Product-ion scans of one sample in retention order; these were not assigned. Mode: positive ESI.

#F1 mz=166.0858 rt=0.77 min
mz_values: [102.968, 120.080, 131.045, 154.964, 166.088]
intensity_values: [38, 357, 106, 67, 999]

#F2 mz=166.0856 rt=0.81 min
mz_values: [103.050, 120.079, 121.077, 143.997, 149.056, 149.106, 166.087]
intensity_values: [53, 502, 99, 114, 139, 78, 999]

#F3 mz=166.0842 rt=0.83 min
mz_values: [84.957, 107.049, 120.082, 121.082, 125.981, 148.970, 162.005, 166.086]
intensity_values: [47, 50, 607, 130, 47, 76, 65, 999]

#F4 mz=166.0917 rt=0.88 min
mz_values: [120.081, 121.080, 125.982, 131.052, 143.994, 148.075, 149.055, 162.001]
intensity_values: [999, 47, 64, 49, 44, 46, 101, 38]

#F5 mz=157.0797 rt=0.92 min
mz_values: [116.973, 132.972, 157.080]
intensity_values: [151, 76, 999]

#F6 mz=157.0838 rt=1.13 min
mz_values: [157.083, 157.149]
intensity_values: [999, 47]

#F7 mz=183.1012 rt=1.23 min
mz_values: [113.965, 117.946, 131.971, 141.055, 141.959, 149.986, 159.969, 160.969, 165.055, 177.981]
intensity_values: [158, 136, 41, 121, 181, 207, 999, 192, 162, 517]

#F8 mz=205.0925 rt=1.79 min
mz_values: [118.061, 132.082, 143.070, 145.090, 146.062, 147.039, 159.089, 170.058, 187.000, 188.068, 188.911, 189.009, 189.071, 193.021, 194.083, 205.095]
intensity_values: [64, 54, 46, 44, 82, 59, 48, 55, 96, 999, 27, 21, 205, 55, 55, 365]

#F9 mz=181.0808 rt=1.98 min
mz_values: [91.053, 97.974, 118.024, 123.081, 157.973, 157.995, 159.969, 181.083]
intensity_values: [123, 159, 166, 111, 79, 77, 104, 999]

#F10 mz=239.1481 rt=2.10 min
mz_values: [89.060, 91.069, 133.086, 190.965, 195.136, 223.087, 233.034, 239.146]
intensity_values: [75, 117, 198, 77, 112, 75, 75, 999]

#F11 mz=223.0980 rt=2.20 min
mz_values: [123.120, 183.997, 203.033, 207.095]
intensity_values: [784, 999, 579, 318]

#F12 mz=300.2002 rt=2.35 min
mz_values: [97.066, 133.086, 159.007, 163.074, 165.102, 177.113, 178.115, 186.095, 199.038, 220.096, 232.086, 235.048, 283.047, 283.174, 284.175, 285.176, 300.201]
intensity_values: [47, 45, 48, 62, 56, 144, 42, 80, 81, 55, 55, 57, 62, 999, 153, 44, 92]

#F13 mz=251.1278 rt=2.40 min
mz_values: [198.060, 217.105]
intensity_values: [973, 999]

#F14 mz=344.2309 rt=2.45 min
mz_values: [89.060, 133.089, 144.076, 181.049, 182.050, 185.080, 220.763, 221.142, 221.232, 238.046, 239.148, 282.057, 283.170, 317.123, 323.657, 325.307, 327.078, 327.199, 328.205, 337.905, 342.074, 342.661]
intensity_values: [111, 111, 109, 117, 68, 224, 64, 83, 51, 136, 124, 124, 79, 104, 38, 51, 83, 999, 324, 40, 83, 83]

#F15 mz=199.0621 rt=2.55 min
mz_values: [123.043, 136.067, 140.047, 141.046, 155.069, 156.074, 158.969, 165.093, 173.085, 176.009, 176.972, 181.048, 181.081, 181.121, 185.038, 199.061]
intensity_values: [389, 93, 310, 116, 436, 97, 99, 130, 106, 101, 89, 89, 118, 101, 114, 999]

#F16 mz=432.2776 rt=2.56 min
mz_values: [123.046, 133.086, 181.080, 221.134, 249.025, 261.129, 283.166, 297.066, 298.063, 303.086, 305.130, 414.339, 415.255, 430.105, 432.277]
intensity_values: [139, 147, 152, 121, 181, 100, 115, 152, 115, 107, 129, 42, 642, 60, 999]

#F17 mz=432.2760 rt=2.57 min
mz_values: [162.032, 167.141, 177.053, 181.051, 183.057, 193.080, 195.061, 198.034, 207.069, 221.142, 224.073, 231.003, 239.146, 303.081, 331.103, 367.033, 387.025, 399.136, 399.275, 415.249, 416.257, 432.275]
intensity_values: [249, 139, 212, 260, 150, 179, 187, 161, 165, 216, 201, 296, 245, 333, 168, 168, 154, 157, 168, 999, 457, 582]

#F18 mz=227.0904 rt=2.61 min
mz_values: [127.006, 139.042, 140.045, 155.071, 156.077, 181.050, 204.978, 209.076, 209.121, 227.089]
intensity_values: [154, 220, 136, 121, 144, 542, 71, 83, 126, 999]

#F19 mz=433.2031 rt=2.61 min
mz_values: [177.106, 202.064, 205.042, 209.113, 235.094, 239.149, 253.021, 263.128, 303.088, 336.945, 371.216, 415.250, 416.260, 430.172, 433.202]
intensity_values: [181, 76, 82, 77, 19, 59, 85, 57, 49, 46, 82, 524, 297, 36, 999]

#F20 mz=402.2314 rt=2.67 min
mz_values: [130.070, 140.064, 147.070, 149.068, 155.000, 173.093, 175.140, 182.074, 231.088, 252.147, 279.141, 281.082, 300.110, 351.115, 361.214, 365.201, 367.154, 370.123, 385.208, 386.207, 397.950, 400.134]
intensity_values: [148, 112, 215, 112, 122, 148, 120, 132, 98, 112, 112, 76, 148, 98, 100, 76, 102, 106, 999, 155, 96, 76]

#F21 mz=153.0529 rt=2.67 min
mz_values: [93.032, 123.052, 125.063, 126.068, 153.057]
intensity_values: [269, 55, 194, 127, 999]

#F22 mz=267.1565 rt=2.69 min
mz_values: [84.960, 103.047, 117.094, 144.055, 147.097, 157.066, 171.119, 189.092, 209.075, 209.121, 231.104, 237.112, 243.089, 249.109, 250.879, 251.130, 267.155]
intensity_values: [104, 139, 147, 86, 82, 120, 149, 73, 100, 65, 273, 75, 98, 396, 49, 49, 999]

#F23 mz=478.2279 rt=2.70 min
mz_values: [89.058, 116.041, 133.047, 143.027, 149.095, 161.093, 162.075, 173.096, 200.105, 209.111, 246.120, 265.072, 265.105, 281.135, 283.095, 291.084, 315.123, 319.236, 329.154, 335.069, 377.118, 437.041]
intensity_values: [513, 461, 999, 495, 877, 538, 608, 747, 461, 443, 634, 461, 608, 478, 443, 452, 695, 495, 443, 556, 530, 434]

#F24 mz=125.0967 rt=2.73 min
mz_values: [107.087, 125.096]
intensity_values: [397, 999]

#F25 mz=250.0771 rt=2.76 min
mz_values: [93.072, 97.030, 107.045, 110.972, 131.072, 157.070, 158.998, 159.082, 163.057, 170.997, 182.996, 191.104, 213.077, 215.922, 219.016, 219.098, 221.044, 231.023, 233.083, 233.153, 237.028]
intensity_values: [456, 542, 792, 525, 396, 431, 233, 388, 680, 413, 336, 586, 413, 405, 999, 215, 267, 663, 362, 500, 413]

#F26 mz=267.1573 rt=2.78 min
mz_values: [161.095, 163.066, 168.099, 177.131, 185.082, 188.079, 207.065, 207.100, 209.049, 231.106, 247.100, 249.115, 250.152, 267.156]
intensity_values: [29, 21, 26, 35, 36, 10, 31, 24, 29, 77, 33, 66, 21, 999]

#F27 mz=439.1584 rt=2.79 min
mz_values: [196.132, 202.990, 209.120, 213.070, 244.059, 258.029, 267.151, 303.133, 311.158, 311.269, 437.233, 439.156]
intensity_values: [88, 66, 80, 28, 59, 51, 83, 47, 59, 23, 999, 440]

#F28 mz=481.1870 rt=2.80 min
mz_values: [137.058, 138.060, 161.065, 179.068, 196.031, 225.088, 255.062, 259.091, 262.142, 265.092, 271.095, 271.121, 272.097, 283.027, 284.117, 285.117, 294.081, 297.120, 315.124, 316.132, 337.122, 451.188]
intensity_values: [999, 366, 204, 255, 192, 204, 292, 255, 255, 233, 211, 207, 248, 207, 263, 370, 240, 533, 939, 381, 252, 303]

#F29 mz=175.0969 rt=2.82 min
mz_values: [113.096, 139.075, 157.087, 175.095]
intensity_values: [95, 155, 253, 999]

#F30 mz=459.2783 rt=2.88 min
mz_values: [89.057, 133.090, 147.062, 175.084, 177.048, 177.109, 211.134, 233.113, 255.084, 264.155, 283.179, 291.124, 301.107, 327.204, 371.240, 385.083, 398.260, 409.120, 459.275]
intensity_values: [187, 254, 183, 228, 138, 468, 94, 288, 146, 45, 135, 127, 225, 367, 101, 262, 210, 138, 999]

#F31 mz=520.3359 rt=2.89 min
mz_values: [159.044, 177.115, 195.101, 214.026, 219.098, 221.120, 239.142, 265.136, 267.158, 282.110, 309.128, 317.938, 319.179, 325.141, 341.919, 397.243, 483.259, 501.220, 503.306, 504.294, 516.442, 518.256]
intensity_values: [113, 402, 165, 110, 190, 201, 110, 165, 151, 135, 176, 113, 190, 173, 113, 182, 107, 179, 999, 198, 135, 135]

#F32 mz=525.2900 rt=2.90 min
mz_values: [120.079, 181.047, 181.090, 182.041, 219.097, 237.116, 239.081, 242.170, 259.088, 269.092, 283.150, 295.113, 297.068, 323.134, 343.110, 367.210, 404.135, 431.084, 523.187, 523.233, 523.366, 525.287]
intensity_values: [64, 63, 41, 46, 88, 46, 44, 38, 38, 32, 50, 34, 59, 50, 34, 35, 31, 34, 29, 37, 40, 999]

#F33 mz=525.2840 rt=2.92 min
mz_values: [170.056, 181.051, 189.090, 206.061, 219.107, 225.084, 234.103, 251.125, 267.148, 268.146, 269.162, 270.102, 282.167, 285.126, 326.097, 326.144, 375.133, 391.135, 417.898, 423.163, 523.261, 525.286]
intensity_values: [49, 45, 66, 41, 128, 54, 27, 33, 37, 26, 45, 28, 25, 51, 38, 39, 33, 53, 35, 36, 75, 999]

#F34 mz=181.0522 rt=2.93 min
mz_values: [138.027, 139.960, 171.061]
intensity_values: [958, 897, 999]

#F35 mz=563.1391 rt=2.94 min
mz_values: [133.089, 134.087, 167.067, 175.106, 181.048, 182.054, 221.042, 229.920, 237.005, 266.154, 268.155, 291.029, 302.096, 344.094, 360.051, 365.087, 424.973, 459.271, 543.290, 547.325, 560.317, 563.134]
intensity_values: [83, 74, 62, 83, 230, 91, 58, 74, 71, 83, 69, 64, 68, 81, 73, 289, 69, 59, 83, 122, 92, 999]

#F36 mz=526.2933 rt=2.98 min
mz_values: [88.049, 151.039, 173.093, 181.046, 182.050, 185.077, 200.064, 219.100, 253.076, 255.065, 267.162, 283.158, 295.080, 313.094, 325.097, 338.158, 343.095, 371.112, 379.075, 423.177, 458.278, 526.292]
intensity_values: [76, 173, 70, 462, 70, 59, 81, 95, 75, 73, 136, 94, 64, 185, 136, 76, 69, 95, 60, 64, 79, 999]

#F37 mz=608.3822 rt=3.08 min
mz_values: [89.053, 133.087, 151.038, 167.069, 249.117, 250.101, 267.147, 293.145, 308.100, 310.202, 343.035, 356.125, 383.014, 383.196, 450.116, 457.114, 591.373, 592.344, 593.374, 605.223, 606.216, 608.378]
intensity_values: [92, 101, 117, 102, 101, 92, 93, 95, 92, 93, 99, 102, 90, 92, 86, 102, 122, 106, 122, 544, 316, 999]

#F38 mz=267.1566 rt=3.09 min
mz_values: [157.063, 159.079, 187.077, 189.089, 219.103, 249.111, 250.116, 251.120, 265.139, 267.156]
intensity_values: [24, 25, 83, 26, 40, 973, 110, 22, 20, 999]

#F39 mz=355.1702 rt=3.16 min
mz_values: [107.083, 111.042, 165.036, 169.080, 175.074, 203.051, 254.132, 259.131, 281.106, 283.168, 284.045, 285.071, 291.114, 298.080, 305.112, 309.050, 340.215, 353.128, 353.196, 355.171]
intensity_values: [21, 68, 53, 149, 90, 121, 47, 85, 90, 74, 94, 126, 92, 66, 51, 90, 72, 200, 58, 999]

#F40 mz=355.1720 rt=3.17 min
mz_values: [123.077, 185.097, 197.093, 221.114, 230.151, 240.078, 255.132, 271.169, 286.123, 307.078, 321.136, 323.081, 327.106, 336.220, 337.191, 339.235, 353.188, 355.171]
intensity_values: [130, 92, 71, 108, 134, 54, 99, 115, 323, 92, 54, 115, 85, 151, 66, 108, 130, 999]

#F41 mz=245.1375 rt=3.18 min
mz_values: [86.055, 101.949, 116.975, 157.084, 169.087, 189.112, 217.032, 226.149, 227.125, 228.136, 245.136]
intensity_values: [56, 68, 68, 20, 64, 57, 36, 55, 220, 70, 999]

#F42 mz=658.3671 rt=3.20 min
mz_values: [151.037, 163.074, 181.049, 193.040, 197.051, 225.056, 232.075, 260.073, 307.150, 313.099, 355.164, 374.248, 399.260, 423.210, 453.949, 502.057, 507.143, 581.126, 614.176, 618.479, 640.246, 658.367]
intensity_values: [66, 85, 61, 78, 54, 54, 54, 57, 52, 55, 60, 72, 63, 98, 61, 72, 90, 54, 90, 57, 81, 999]

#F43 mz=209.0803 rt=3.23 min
mz_values: [110.064, 119.050, 121.062, 121.100, 125.984, 145.029, 149.053, 153.051, 163.071, 177.060, 191.069, 191.102, 191.143, 206.028, 209.083]
intensity_values: [111, 108, 100, 135, 86, 88, 106, 113, 150, 641, 151, 75, 103, 76, 999]

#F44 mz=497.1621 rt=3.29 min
mz_values: [89.061, 139.080, 161.055, 171.100, 173.100, 181.052, 227.062, 250.123, 253.038, 255.079, 304.082, 305.154, 307.156, 309.177, 325.099, 328.042, 357.113, 358.120, 480.282, 494.214, 495.261, 497.161]
intensity_values: [55, 65, 66, 79, 57, 75, 78, 61, 73, 53, 78, 70, 57, 60, 55, 73, 171, 63, 54, 54, 60, 999]

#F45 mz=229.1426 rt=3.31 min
mz_values: [166.985, 173.133, 182.949, 187.000, 200.981, 204.970, 229.139]
intensity_values: [286, 259, 191, 282, 236, 137, 999]

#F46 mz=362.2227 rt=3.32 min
mz_values: [89.062, 90.060, 95.046, 121.066, 127.048, 133.087, 155.101, 167.067, 177.111, 181.049, 195.102, 201.095, 219.120, 221.130, 249.934, 279.014, 285.182, 303.109, 305.108, 327.165, 329.206, 345.211]
intensity_values: [664, 201, 168, 256, 119, 999, 241, 91, 189, 149, 198, 140, 210, 110, 122, 189, 143, 131, 259, 110, 94, 91]

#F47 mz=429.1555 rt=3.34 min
mz_values: [167.071, 232.072, 233.064, 234.082, 272.161, 279.918, 290.178, 293.176, 318.143, 323.060, 328.140, 344.944, 359.153, 373.119, 375.270, 385.176, 387.227, 393.164, 405.116, 427.205, 427.254, 429.153]
intensity_values: [52, 286, 107, 60, 89, 63, 102, 59, 70, 54, 59, 69, 52, 69, 67, 62, 67, 55, 63, 87, 48, 999]

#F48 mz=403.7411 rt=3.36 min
mz_values: [89.055, 111.045, 131.071, 133.085, 166.090, 167.068, 175.092, 177.112, 233.074, 243.126, 260.087, 273.134, 283.169, 307.676, 338.125, 361.247, 365.124, 387.138, 390.099, 391.197, 395.225, 395.734]
intensity_values: [240, 140, 348, 999, 220, 160, 119, 525, 327, 119, 116, 145, 259, 150, 133, 126, 145, 126, 121, 121, 186, 135]

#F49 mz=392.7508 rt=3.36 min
mz_values: [89.059, 107.071, 133.086, 147.062, 151.039, 173.089, 177.108, 195.122, 221.140, 237.110, 249.065, 251.121, 265.177, 281.137, 293.104, 307.104, 343.217, 345.078, 347.119, 363.226, 385.241, 390.244]
intensity_values: [988, 105, 999, 96, 293, 98, 574, 109, 224, 94, 129, 147, 107, 92, 114, 159, 87, 94, 150, 89, 121, 107]

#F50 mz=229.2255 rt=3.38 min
mz_values: [99.047, 149.063, 184.169, 184.868, 185.128, 211.130]
intensity_values: [691, 154, 999, 114, 463, 349]

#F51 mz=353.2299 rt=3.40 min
mz_values: [172.123, 196.172, 213.075, 225.143, 230.139, 231.149, 237.120, 239.237, 240.169, 241.151, 263.156, 288.097, 293.241, 295.051, 301.102, 303.157, 305.139, 334.200, 335.222, 351.178, 351.216, 353.226]
intensity_values: [108, 67, 88, 63, 48, 35, 93, 102, 52, 27, 48, 46, 40, 46, 56, 82, 57, 45, 50, 83, 85, 999]

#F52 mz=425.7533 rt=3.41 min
mz_values: [89.060, 133.085, 166.087, 177.110, 178.115, 188.103, 195.103, 210.114, 211.100, 217.105, 221.138, 232.126, 254.139, 261.133, 284.178, 287.182, 331.173, 395.172, 406.251, 415.268, 417.234, 423.188]
intensity_values: [484, 999, 168, 515, 218, 256, 116, 130, 84, 94, 105, 151, 90, 174, 105, 91, 111, 93, 132, 96, 180, 96]

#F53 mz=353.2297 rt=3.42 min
mz_values: [121.043, 189.088, 216.022, 227.102, 247.175, 259.155, 269.134, 277.091, 285.096, 309.088, 322.125, 333.251, 335.217, 351.212, 353.230]
intensity_values: [84, 66, 59, 38, 37, 49, 18, 54, 39, 43, 53, 17, 82, 85, 999]

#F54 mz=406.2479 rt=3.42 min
mz_values: [87.042, 89.060, 113.058, 117.094, 131.070, 133.087, 153.094, 155.098, 159.100, 175.097, 177.111, 195.133, 199.132, 221.138, 233.296, 239.145, 283.168, 290.163, 293.040, 308.089, 328.205, 406.244]
intensity_values: [53, 430, 55, 57, 172, 999, 55, 66, 66, 92, 591, 61, 110, 208, 72, 84, 59, 56, 63, 54, 130, 67]

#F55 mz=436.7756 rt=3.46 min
mz_values: [87.047, 89.061, 133.085, 159.099, 167.069, 177.113, 179.070, 181.047, 219.097, 220.111, 221.129, 233.081, 239.145, 251.133, 263.097, 265.986, 266.163, 397.241, 417.142, 419.159, 435.198, 435.233]
intensity_values: [120, 355, 999, 111, 128, 536, 161, 380, 90, 95, 104, 353, 167, 117, 137, 90, 98, 99, 152, 96, 129, 143]

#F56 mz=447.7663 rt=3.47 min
mz_values: [89.060, 133.086, 134.089, 166.095, 177.109, 189.044, 199.098, 210.119, 221.130, 232.131, 233.069, 254.147, 261.131, 276.152, 277.151, 341.095, 417.241, 429.261, 436.772, 439.251, 439.752, 445.240]
intensity_values: [752, 999, 108, 166, 430, 117, 111, 215, 166, 91, 110, 183, 119, 154, 112, 92, 121, 93, 177, 268, 139, 103]

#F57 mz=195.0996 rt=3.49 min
mz_values: [93.003, 107.086, 176.088, 177.086, 177.140]
intensity_values: [999, 666, 752, 677, 118]

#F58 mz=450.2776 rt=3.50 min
mz_values: [89.061, 90.065, 102.070, 115.080, 131.075, 133.087, 134.090, 135.098, 144.117, 160.056, 168.101, 177.112, 178.115, 195.102, 205.087, 221.085, 233.122, 265.171, 309.146, 327.203, 353.223, 371.234]
intensity_values: [364, 70, 61, 60, 151, 999, 62, 64, 62, 63, 52, 759, 78, 54, 57, 55, 91, 100, 55, 55, 57, 81]

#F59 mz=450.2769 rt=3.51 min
mz_values: [87.045, 89.059, 117.091, 131.069, 133.085, 134.086, 155.099, 161.120, 165.065, 175.098, 177.112, 179.135, 199.129, 221.140, 239.150, 265.171, 283.172, 309.189, 327.205, 351.201, 353.216, 450.280]
intensity_values: [70, 658, 66, 74, 999, 72, 95, 77, 52, 79, 838, 48, 66, 304, 85, 83, 137, 99, 81, 66, 92, 66]

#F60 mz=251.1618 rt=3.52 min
mz_values: [154.910, 187.117, 206.860, 251.163]
intensity_values: [105, 54, 28, 999]

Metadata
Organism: Homo sapiens
Instrument: maXis
Preparation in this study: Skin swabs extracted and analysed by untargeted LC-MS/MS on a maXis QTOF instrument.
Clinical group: psoriasis
Material: skin swab
Dataset: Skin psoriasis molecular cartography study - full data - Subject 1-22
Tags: Skin, Psoriasis
